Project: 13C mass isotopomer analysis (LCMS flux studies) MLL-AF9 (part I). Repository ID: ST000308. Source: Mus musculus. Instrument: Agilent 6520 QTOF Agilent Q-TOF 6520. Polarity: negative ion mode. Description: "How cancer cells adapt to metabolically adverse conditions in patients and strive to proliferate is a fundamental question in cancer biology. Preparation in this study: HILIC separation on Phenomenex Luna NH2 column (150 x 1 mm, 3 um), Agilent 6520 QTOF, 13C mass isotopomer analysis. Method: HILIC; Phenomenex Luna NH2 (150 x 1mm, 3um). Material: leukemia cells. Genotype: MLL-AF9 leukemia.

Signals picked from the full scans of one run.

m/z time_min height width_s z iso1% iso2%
984.464 14.56 8.5e3 9 1 60 21
854.389 14.57 1.3e4 8 1 46 15
640.139 14.57 6.9e3 8 1 23 -
379.999 14.59 1.0e4 13 1 15 -
128.034 14.59 8.1e3 16 1 10 -
228.098 14.59 7.3e3 13 1 15 -
306.076 14.61 9.5e5 13 1 13 6
272.088 14.61 4.0e4 13 1 14 -
328.057 14.61 1.7e4 14 - - -
143.045 14.61 1.1e4 13 1 8 -
288.065 14.61 6.9e3 17 1 21 -
254.077 14.61 5.7e3 14 - - -
651.107 14.62 6.3e3 9 1 32 23
423.286 14.64 7.3e3 12 1 29 -
140.011 14.67 5.6e3 13 - - -
318.075 14.74 1.8e4 19 - - -
354.051 14.77 1.2e4 12 1 25 29
274.083 14.77 5.1e3 17 - - -
454.110 14.79 2.5e4 12 1 26 13
353.048 14.79 2.3e4 8 - - -
259.127 14.79 5.2e3 8 - - -
245.113 14.84 7.5e3 10 - - -
229.134 14.86 6.5e3 8 - - -
249.033 14.86 5.6e3 34 - - -
227.090 14.92 6.0e3 7 - - -
259.920 14.94 5.2e3 30 - - -
258.920 14.97 2.8e4 34 - - -
330.918 14.97 9.1e3 36 1 35 -
257.078 14.97 7.9e3 7 - - -
243.061 15.02 1.7e4 6 - - -
231.062 15.02 9.4e3 6 - - -
257.924 15.02 6.3e3 38 - - -
188.055 15.04 2.3e4 7 - - -
218.066 15.06 3.7e4 7 - - -
261.071 15.06 1.1e4 10 1 12 -
174.040 15.09 1.9e5 7 1 9 1
130.050 15.09 4.4e4 7 - - -
187.096 15.09 1.0e4 5 - - -
114.019 15.09 5.6e3 7 - - -
88.040 15.09 5.6e3 8 - - -
